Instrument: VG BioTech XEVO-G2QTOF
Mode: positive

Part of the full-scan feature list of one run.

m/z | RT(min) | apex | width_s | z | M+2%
135.077 | 3.49 | 3.9e2 | 3 | - | -
312.123 | 3.49 | 2.5e2 | 2 | - | -
820.287 | 3.49 | 2.0e2 | 6 | - | -
401.234 | 3.49 | 1.6e2 | 3 | - | -
330.123 | 3.49 | 1.4e2 | 4 | - | -
165.056 | 3.49 | 1.3e2 | 3 | - | -
564.290 | 3.49 | 1.3e2 | 5 | - | -
472.247 | 3.50 | 2.8e2 | 4 | - | -
437.110 | 3.50 | 1.4e2 | 3 | - | -
753.330 | 3.51 | 3.1e2 | 4 | - | -
110.022 | 3.51 | 2.6e2 | 8 | - | -
203.179 | 3.51 | 1.8e2 | 6 | - | -
534.247 | 3.51 | 1.6e2 | 3 | - | -
339.102 | 3.52 | 6.1e2 | 6 | - | -
110.019 | 3.52 | 2.9e2 | 9 | - | -
823.317 | 3.52 | 2.8e2 | 7 | - | -
112.018 | 3.52 | 1.7e2 | 5 | - | -
197.114 | 3.55 | 6.6e2 | 4 | - | -
734.324 | 3.55 | 5.7e2 | 4 | - | -
508.132 | 3.55 | 5.7e2 | 5 | - | -
751.331 | 3.55 | 5.3e2 | 6 | - | -
130.005 | 3.55 | 1.6e2 | 6 | - | -
627.301 | 3.56 | 6.6e2 | 3 | - | -
751.315 | 3.56 | 3.6e2 | 6 | - | -
111.021 | 3.56 | 3.3e2 | 6 | - | -
175.148 | 3.56 | 2.6e2 | 5 | - | -
767.195 | 3.56 | 1.4e2 | 9 | - | -
151.038 | 3.56 | 1.3e2 | 4 | - | -
158.002 | 3.57 | 4.2e2 | 15 | - | -
337.089 | 3.57 | 3.6e2 | 4 | - | -
293.105 | 3.57 | 2.2e2 | 4 | - | -
216.122 | 3.57 | 1.7e2 | 5 | - | -
142.122 | 3.57 | 1.4e2 | 7 | - | -
121.029 | 3.58 | 4.0e2 | 4 | - | -
97.028 | 3.58 | 3.2e2 | 4 | - | -
717.301 | 3.58 | 3.1e2 | 6 | - | -
296.106 | 3.58 | 2.6e2 | 5 | - | -
182.984 | 3.58 | 2.2e2 | 17 | - | -
181.049 | 3.58 | 2.1e2 | 6 | - | -
85.028 | 3.58 | 1.9e2 | 3 | - | -
499.243 | 3.58 | 1.8e2 | 6 | - | -
735.336 | 3.58 | 1.4e2 | 6 | - | -
486.117 | 3.59 | 5.8e2 | 3 | - | -
585.243 | 3.59 | 3.8e2 | 4 | - | -
115.038 | 3.59 | 3.2e2 | 4 | - | -
191.107 | 3.59 | 3.1e2 | 5 | - | -
131.083 | 3.59 | 2.9e2 | 3 | - | -
464.167 | 3.59 | 2.7e2 | 5 | - | -
169.051 | 3.59 | 1.5e2 | 5 | - | -
137.061 | 3.59 | 1.5e2 | 5 | - | -
493.219 | 3.59 | 1.4e2 | 4 | - | -
500.061 | 3.60 | 3.2e2 | 3 | - | -
963.246 | 3.60 | 2.8e2 | 6 | - | -
492.223 | 3.60 | 2.5e2 | 6 | - | -
360.104 | 3.60 | 2.3e2 | 4 | - | -
965.377 | 3.60 | 1.9e2 | 4 | - | -
131.087 | 3.60 | 1.9e2 | 4 | - | -
822.304 | 3.61 | 5.5e2 | 10 | - | -
476.185 | 3.61 | 2.2e2 | 4 | - | -
241.072 | 3.61 | 1.9e2 | 5 | - | -
513.153 | 3.61 | 1.7e2 | 4 | - | -
128.949 | 3.61 | 1.7e2 | 6 | - | -
149.095 | 3.61 | 1.6e2 | 3 | - | -
253.142 | 3.61 | 1.6e2 | 4 | - | -
884.356 | 3.61 | 1.4e2 | 6 | - | -
622.270 | 3.62 | 3.4e2 | 4 | - | -
186.954 | 3.62 | 2.3e2 | 6 | - | -
210.122 | 3.62 | 1.8e2 | 3 | - | -
484.188 | 3.63 | 2.4e2 | 5 | - | -
437.151 | 3.63 | 1.9e2 | 3 | - | -
191.143 | 3.63 | 1.5e2 | 4 | - | -
530.249 | 3.63 | 5.2e2 | 4 | - | -
255.196 | 3.63 | 3.4e2 | 4 | - | -
343.080 | 3.63 | 3.0e2 | 4 | - | -
195.063 | 3.63 | 3.0e2 | 6 | - | -
513.136 | 3.63 | 2.2e2 | 4 | - | -
217.160 | 3.63 | 2.2e2 | 6 | - | -
622.281 | 3.63 | 1.9e2 | 7 | - | -
133.101 | 3.63 | 1.8e2 | 12 | - | -
158.005 | 3.64 | 2.9e2 | 8 | - | -
384.221 | 3.64 | 2.4e2 | 2 | - | -
330.132 | 3.64 | 2.4e2 | 7 | - | -
145.101 | 3.64 | 2.1e2 | 7 | - | -
498.232 | 3.64 | 1.5e2 | 9 | - | -
381.228 | 3.65 | 7.6e2 | 4 | - | -
195.068 | 3.65 | 3.1e2 | 7 | - | -
526.208 | 3.65 | 2.3e2 | 4 | - | -
169.975 | 3.65 | 2.1e2 | 5 | - | -
161.132 | 3.65 | 1.9e2 | 4 | - | -
175.144 | 3.65 | 1.6e2 | 7 | - | -
713.302 | 3.65 | 1.6e2 | 8 | - | -
250.129 | 3.66 | 8.2e2 | 7 | 2 | -
314.137 | 3.66 | 4.6e2 | 4 | - | -
500.232 | 3.66 | 3.5e2 | 8 | - | -
713.281 | 3.66 | 1.8e2 | 6 | - | -
460.224 | 3.69 | 3.0e2 | 6 | - | -
515.129 | 3.69 | 2.2e2 | 8 | - | -
355.105 | 3.69 | 1.4e2 | 10 | - | -
477.307 | 3.71 | 7.9e2 | 7 | - | -
147.045 | 3.71 | 2.0e2 | 5 | - | -
181.125 | 3.71 | 1.6e2 | 6 | - | -
153.126 | 3.71 | 1.6e2 | 6 | - | -
887.327 | 3.71 | 1.3e2 | 8 | - | -
427.148 | 3.72 | 5.3e2 | 3 | - | -
471.093 | 3.72 | 4.2e2 | 3 | - | -
105.069 | 3.72 | 3.7e2 | 3 | - | -
478.228 | 3.72 | 2.5e2 | 3 | - | -
357.145 | 3.72 | 2.4e2 | 8 | - | -
409.311 | 3.72 | 2.3e2 | 4 | - | -
167.072 | 3.72 | 1.5e2 | 10 | - | -
537.220 | 3.72 | 1.4e2 | 5 | - | -
537.201 | 3.73 | 2.0e2 | 3 | - | -
599.218 | 3.74 | 3.7e2 | 5 | - | -
563.192 | 3.74 | 1.8e2 | 10 | - | -
177.092 | 3.75 | 3.1e2 | 6 | - | -
852.302 | 3.75 | 2.9e2 | 10 | - | -
933.259 | 3.75 | 1.9e2 | 8 | - | -
195.100 | 3.76 | 6.2e2 | 5 | - | -
117.069 | 3.76 | 5.8e2 | 3 | - | -
227.130 | 3.76 | 5.4e2 | 6 | - | -
205.086 | 3.76 | 4.5e2 | 5 | - | -
85.029 | 3.76 | 4.3e2 | 6 | - | -
325.110 | 3.76 | 3.3e2 | 8 | - | -
419.151 | 3.76 | 2.5e2 | 8 | - | -
131.084 | 3.76 | 1.8e2 | 2 | - | -
529.251 | 3.76 | 1.3e2 | 8 | - | -
417.175 | 3.78 | 7.8e2 | 7 | - | -
85.027 | 3.78 | 7.3e2 | 7 | - | -
808.346 | 3.78 | 6.5e2 | 6 | - | -
842.299 | 3.78 | 5.8e2 | 7 | - | -
215.129 | 3.78 | 5.6e2 | 5 | - | -
217.070 | 3.78 | 5.2e2 | 6 | - | -
325.115 | 3.78 | 5.0e2 | 8 | - | -
241.106 | 3.78 | 3.9e2 | 7 | - | -
179.109 | 3.78 | 2.3e2 | 10 | - | -
853.289 | 3.78 | 1.9e2 | 8 | - | -
191.108 | 3.78 | 1.7e2 | 7 | - | -
149.096 | 3.78 | 1.7e2 | 8 | - | -
73.029 | 3.78 | 1.7e2 | 5 | - | -
359.170 | 3.80 | 5.2e2 | 6 | - | -
887.362 | 3.80 | 4.7e2 | 7 | - | -
604.266 | 3.80 | 4.2e2 | 6 | - | -
155.106 | 3.80 | 3.4e2 | 5 | - | -
438.238 | 3.80 | 3.3e2 | 6 | - | -
545.243 | 3.80 | 2.7e2 | 6 | - | -
137.059 | 3.80 | 2.4e2 | 6 | - | -
601.240 | 3.80 | 2.1e2 | 9 | - | -
203.177 | 3.80 | 1.9e2 | 13 | - | -
219.175 | 3.84 | 6.9e2 | 6 | - | -
339.110 | 3.84 | 4.7e2 | 5 | - | -
167.106 | 3.84 | 3.6e2 | 6 | - | -
654.257 | 3.84 | 2.4e2 | 12 | - | -
622.261 | 3.84 | 2.4e2 | 8 | - | -
853.312 | 3.84 | 2.1e2 | 8 | - | -
199.148 | 3.84 | 1.8e2 | 11 | - | -
545.227 | 3.84 | 1.4e2 | 8 | - | -
585.234 | 3.84 | 1.4e2 | 7 | - | -
125.095 | 3.84 | 1.3e2 | 8 | - | -
133.100 | 3.84 | 1.3e2 | 13 | - | -
886.359 | 3.85 | 1.8e2 | 11 | - | -
309.080 | 3.86 | 8.0e2 | 5 | - | -
158.001 | 3.86 | 4.0e2 | 3 | - | -
648.205 | 3.86 | 3.5e2 | 4 | - | -
195.069 | 3.86 | 2.1e2 | 8 | - | -
121.101 | 3.86 | 1.7e2 | 10 | - | -
1078.362 | 3.86 | 1.7e2 | 6 | - | -
145.101 | 3.86 | 1.4e2 | 12 | - | -
107.085 | 3.87 | 4.8e2 | 4 | - | -
855.324 | 3.87 | 4.3e2 | 8 | - | -
207.100 | 3.87 | 4.0e2 | 10 | - | -
189.091 | 3.87 | 3.6e2 | 8 | - | -
163.039 | 3.87 | 3.2e2 | 12 | - | -
365.139 | 3.87 | 1.6e2 | 7 | - | -
622.272 | 3.87 | 1.4e2 | 7 | - | -
501.293 | 3.88 | 3.7e2 | 4 | - | -
219.082 | 3.88 | 3.1e2 | 4 | - | -
122.027 | 3.88 | 2.4e2 | 7 | - | -
283.170 | 3.88 | 2.2e2 | 7 | - | -
175.075 | 3.90 | 3.4e2 | 3 | - | -
626.273 | 3.90 | 2.0e2 | 5 | - | -
413.212 | 3.92 | 4.7e2 | 7 | - | -
609.281 | 3.92 | 2.7e2 | 9 | - | -
627.293 | 3.92 | 2.2e2 | 8 | - | -
372.156 | 3.92 | 1.5e2 | 9 | - | -
476.189 | 3.96 | 4.9e2 | 6 | 1 | -
111.080 | 3.96 | 1.4e2 | 8 | - | -
167.069 | 3.97 | 6.1e2 | 7 | - | -
476.197 | 3.97 | 5.9e2 | 9 | 1 | -
519.261 | 3.97 | 5.8e2 | 6 | - | -
601.225 | 3.97 | 2.3e2 | 7 | - | -
235.175 | 3.97 | 2.2e2 | 5 | - | -
251.163 | 3.97 | 2.0e2 | 6 | - | -
183.102 | 3.97 | 1.3e2 | 10 | - | -
503.192 | 3.98 | 6.4e2 | 2 | 1 | -
274.105 | 3.98 | 3.0e2 | 4 | - | -
387.207 | 3.98 | 2.4e2 | 3 | - | -
169.975 | 3.98 | 2.1e2 | 11 | - | -
381.228 | 3.98 | 1.9e2 | 4 | - | -
622.261 | 3.98 | 1.5e2 | 3 | - | -
522.219 | 3.98 | 1.4e2 | 3 | - | -
219.174 | 4.00 | 7.3e2 | 6 | - | -
498.260 | 4.00 | 4.2e2 | 7 | - | -
158.004 | 4.00 | 3.2e2 | 2 | - | -
792.274 | 4.00 | 2.8e2 | 2 | - | -
207.065 | 4.00 | 2.7e2 | 3 | - | -
774.246 | 4.00 | 2.5e2 | 5 | - | -
135.080 | 4.00 | 6.9e2 | 5 | - | -
202.167 | 4.00 | 2.4e2 | 9 | - | -
465.223 | 4.00 | 2.2e2 | 4 | - | -
502.284 | 4.00 | 2.1e2 | 3 | - | -
182.985 | 4.00 | 1.5e2 | 3 | - | -
468.233 | 4.00 | 1.3e2 | 10 | - | -
182.080 | 4.01 | 3.0e2 | 2 | - | -
151.076 | 4.01 | 2.1e2 | 3 | - | -
439.280 | 4.01 | 2.0e2 | 2 | - | -
551.269 | 4.01 | 1.9e2 | 1 | - | -
133.098 | 4.01 | 1.8e2 | 4 | - | -
323.129 | 4.01 | 1.6e2 | 2 | - | -
743.304 | 4.01 | 1.5e2 | 2 | - | -
169.085 | 4.01 | 4.0e2 | 10 | - | -
884.359 | 4.01 | 3.7e2 | 4 | - | -
569.241 | 4.01 | 2.7e2 | 3 | - | -
412.221 | 4.01 | 2.2e2 | 3 | - | -
154.991 | 4.01 | 2.2e2 | 2 | - | -
199.148 | 4.01 | 2.1e2 | 2 | - | -
453.265 | 4.01 | 2.0e2 | 10 | - | -
579.214 | 4.01 | 1.4e2 | 6 | - | -
167.105 | 4.01 | 1.3e2 | 3 | - | -
417.158 | 4.01 | 1.3e2 | 2 | - | -
688.241 | 4.02 | 1.9e2 | 2 | - | -
533.238 | 4.02 | 1.7e2 | 1 | - | -
731.306 | 4.02 | 1.3e2 | 2 | - | -
179.104 | 4.02 | 1.3e2 | 3 | - | -
345.145 | 4.02 | 3.6e2 | 2 | - | -
225.153 | 4.02 | 2.6e2 | 3 | - | -
167.066 | 4.02 | 1.7e2 | 1 | - | -
570.265 | 4.02 | 1.6e2 | 3 | - | -
639.373 | 4.02 | 1.6e2 | 1 | - | -
571.261 | 4.02 | 1.5e2 | 2 | - | -
330.131 | 4.03 | 4.7e2 | 2 | - | -
110.020 | 4.03 | 4.2e2 | 4 | - | -
801.423 | 4.03 | 3.2e2 | 2 | 1 | -
608.269 | 4.03 | 3.0e2 | 2 | 1 | -
670.249 | 4.03 | 1.9e2 | 3 | - | -
583.214 | 4.03 | 7.1e2 | 2 | - | -
219.101 | 4.03 | 6.1e2 | 1 | - | -
706.270 | 4.03 | 4.8e2 | 3 | - | -
590.267 | 4.03 | 3.2e2 | 4 | - | -
405.278 | 4.03 | 3.0e2 | 2 | - | -
207.136 | 4.03 | 2.5e2 | 11 | - | -
599.210 | 4.03 | 2.2e2 | 2 | - | -
621.349 | 4.03 | 2.1e2 | 1 | - | -
441.296 | 4.03 | 7.1e2 | 2 | - | -
706.284 | 4.03 | 3.5e2 | 1 | - | -
435.247 | 4.03 | 1.5e2 | 1 | - | -
585.220 | 4.03 | 1.3e2 | 2 | - | -
573.239 | 4.03 | 1.3e2 | 2 | - | -
423.287 | 4.04 | 5.5e2 | 3 | - | -
143.037 | 4.04 | 2.2e2 | 2 | - | -
147.116 | 4.04 | 2.1e2 | 1 | - | -
610.303 | 4.04 | 1.9e2 | 1 | - | -
1072.344 | 4.04 | 1.8e2 | 2 | - | -
471.271 | 4.04 | 1.7e2 | 1 | - | -
812.373 | 4.04 | 1.6e2 | 2 | - | -
225.148 | 4.04 | 4.4e2 | 2 | - | -
707.276 | 4.04 | 2.9e2 | 2 | - | -
502.293 | 4.04 | 2.4e2 | 2 | - | -
186.957 | 4.04 | 2.1e2 | 2 | - | -
592.272 | 4.04 | 1.9e2 | 2 | - | -
459.305 | 4.04 | 6.9e2 | 3 | - | -
884.345 | 4.04 | 5.8e2 | 2 | 1 | -
752.349 | 4.04 | 4.8e2 | 1 | - | -
235.166 | 4.04 | 3.2e2 | 2 | - | -
195.064 | 4.04 | 2.4e2 | 3 | - | -
592.300 | 4.04 | 2.3e2 | 1 | - | -
442.304 | 4.04 | 2.3e2 | 2 | - | -
792.286 | 4.04 | 1.9e2 | 3 | - | -
158.001 | 4.05 | 5.6e2 | 3 | - | -
111.019 | 4.05 | 3.7e2 | 2 | - | -
639.368 | 4.05 | 1.9e2 | 2 | - | -
154.988 | 4.05 | 1.3e2 | 1 | - | -
293.100 | 4.05 | 3.6e2 | 2 | - | -
161.134 | 4.05 | 2.0e2 | 8 | - | -
128.951 | 4.05 | 2.0e2 | 2 | - | -
182.985 | 4.05 | 1.9e2 | 2 | - | -
626.298 | 4.05 | 1.9e2 | 2 | - | -
469.261 | 4.05 | 1.8e2 | 2 | - | -
583.230 | 4.05 | 1.7e2 | 5 | - | -
207.104 | 4.05 | 1.6e2 | 9 | - | -
167.071 | 4.05 | 1.4e2 | 2 | - | -
625.292 | 4.05 | 1.3e2 | 3 | - | -
579.199 | 4.05 | 1.3e2 | 1 | - | -
219.174 | 4.05 | 7.8e2 | 14 | - | -
688.268 | 4.05 | 5.4e2 | 4 | 1 | -
752.320 | 4.05 | 5.1e2 | 5 | - | -
608.294 | 4.05 | 4.8e2 | 3 | - | -
186.954 | 4.05 | 2.2e2 | 1 | - | -
621.366 | 4.05 | 2.1e2 | 2 | - | -
161.095 | 4.05 | 1.6e2 | 1 | - | -
822.311 | 4.05 | 1.5e2 | 2 | - | -
116.069 | 4.05 | 1.4e2 | 2 | - | -
173.131 | 4.05 | 1.4e2 | 1 | - | -
587.253 | 4.05 | 1.3e2 | 6 | - | -
688.256 | 4.05 | 4.8e2 | 6 | 1 | -
492.202 | 4.05 | 4.3e2 | 6 | 1 | -
608.312 | 4.05 | 1.7e2 | 2 | - | -
295.105 | 4.05 | 1.6e2 | 2 | - | -
178.055 | 4.05 | 1.4e2 | 6 | - | -
182.190 | 4.06 | 7.1e2 | 6 | 1 | -
251.175 | 4.06 | 3.5e2 | 5 | - | -
463.334 | 4.06 | 3.2e2 | 7 | - | -
130.007 | 4.06 | 2.2e2 | 7 | - | -
601.230 | 4.06 | 2.1e2 | 1 | - | -
531.212 | 4.06 | 2.1e2 | 1 | - | -
149.093 | 4.06 | 1.9e2 | 1 | - | -
501.287 | 4.06 | 1.8e2 | 6 | - | -
886.350 | 4.06 | 1.8e2 | 1 | - | -
141.089 | 4.06 | 1.8e2 | 8 | - | -
376.216 | 4.06 | 1.5e2 | 2 | - | -
549.204 | 4.06 | 1.3e2 | 2 | - | -
130.966 | 4.06 | 4.0e2 | 6 | - | -
810.334 | 4.06 | 2.6e2 | 3 | - | -
513.177 | 4.06 | 2.4e2 | 4 | - | -
351.161 | 4.06 | 2.3e2 | 1 | - | -
312.126 | 4.06 | 1.9e2 | 5 | - | -
573.377 | 4.07 | 8.2e2 | 6 | - | -
754.458 | 4.07 | 3.6e2 | 5 | - | -
541.204 | 4.07 | 2.4e2 | 7 | - | -
465.105 | 4.08 | 7.3e2 | 6 | - | -
934.511 | 4.08 | 6.5e2 | 4 | - | -
933.491 | 4.08 | 6.3e2 | 5 | - | -
375.307 | 4.08 | 5.5e2 | 6 | - | -
301.179 | 4.08 | 5.5e2 | 5 | - | -
325.117 | 4.08 | 5.2e2 | 6 | - | -
293.225 | 4.08 | 5.0e2 | 5 | - | -
503.245 | 4.08 | 4.8e2 | 6 | - | -
463.320 | 4.08 | 4.8e2 | 6 | - | -
735.440 | 4.08 | 4.0e2 | 4 | - | -
449.211 | 4.08 | 3.7e2 | 5 | - | -
203.177 | 4.08 | 3.3e2 | 5 | - | -
557.393 | 4.08 | 2.9e2 | 5 | - | -
145.103 | 4.08 | 1.8e2 | 8 | - | -
207.140 | 4.08 | 1.6e2 | 7 | - | -
376.310 | 4.12 | 3.6e2 | 6 | - | -
123.116 | 4.12 | 3.3e2 | 6 | - | -
754.317 | 4.12 | 3.2e2 | 5 | - | -
933.528 | 4.12 | 3.2e2 | 5 | - | -
430.335 | 4.12 | 2.8e2 | 5 | - | -
358.201 | 4.12 | 2.6e2 | 5 | - | -
477.184 | 4.12 | 2.4e2 | 4 | - | -
195.136 | 4.12 | 1.6e2 | 7 | - | -
608.300 | 4.14 | 8.1e2 | 7 | 1 | -
231.051 | 4.14 | 2.1e2 | 7 | - | -
597.228 | 4.14 | 1.8e2 | 6 | - | -
499.215 | 4.14 | 1.6e2 | 6 | - | -
159.113 | 4.14 | 1.5e2 | 9 | - | -
476.190 | 4.15 | 8.2e2 | 6 | - | -
314.138 | 4.15 | 7.7e2 | 6 | - | -
473.222 | 4.15 | 3.0e2 | 3 | - | -
147.117 | 4.15 | 2.6e2 | 5 | - | -
220.177 | 4.15 | 1.6e2 | 8 | - | -
237.183 | 4.15 | 3.1e2 | 4 | - | -
449.221 | 4.15 | 2.8e2 | 5 | - | -
469.255 | 4.15 | 2.2e2 | 6 | - | -
221.189 | 4.15 | 2.1e2 | 10 | - | -
485.248 | 4.15 | 1.9e2 | 4 | - | -
207.066 | 4.15 | 1.8e2 | 8 | - | -
467.220 | 4.16 | 7.0e2 | 6 | - | -
175.147 | 4.16 | 4.3e2 | 4 | - | -
314.131 | 4.16 | 4.2e2 | 3 | - | -
202.167 | 4.16 | 1.7e2 | 14 | - | -
112.018 | 4.16 | 1.5e2 | 6 | - | -
605.372 | 4.17 | 1.8e2 | 6 | - | -
125.095 | 4.17 | 1.3e2 | 14 | - | -
588.264 | 4.18 | 5.1e2 | 6 | - | -
473.285 | 4.18 | 1.4e2 | 8 | - | -
459.291 | 4.20 | 7.6e2 | 10 | - | -
506.201 | 4.20 | 5.7e2 | 5 | - | -
588.254 | 4.20 | 3.1e2 | 8 | - | -
622.359 | 4.20 | 2.9e2 | 14 | - | -
344.154 | 4.20 | 2.2e2 | 3 | - | -
581.203 | 4.20 | 1.8e2 | 5 | - | -
610.280 | 4.21 | 2.0e2 | 10 | - | -
145.048 | 4.24 | 7.9e2 | 6 | - | -
441.292 | 4.24 | 6.6e2 | 8 | - | -
163.058 | 4.24 | 6.6e2 | 6 | - | -
415.232 | 4.24 | 5.0e2 | 7 | - | -
97.028 | 4.24 | 3.8e2 | 6 | - | -
85.027 | 4.24 | 2.6e2 | 6 | - | -
599.196 | 4.24 | 1.9e2 | 8 | - | -
414.227 | 4.26 | 7.4e2 | 8 | - | -
622.265 | 4.26 | 5.3e2 | 6 | - | -
199.056 | 4.26 | 3.8e2 | 5 | - | -
423.290 | 4.26 | 3.4e2 | 6 | - | -
127.038 | 4.26 | 3.2e2 | 21 | - | -
161.130 | 4.26 | 2.2e2 | 9 | - | -
565.210 | 4.28 | 8.1e2 | 14 | - | -
505.267 | 4.28 | 6.5e2 | 5 | - | -
492.197 | 4.28 | 2.7e2 | 7 | - | -
566.221 | 4.28 | 2.6e2 | 9 | - | -
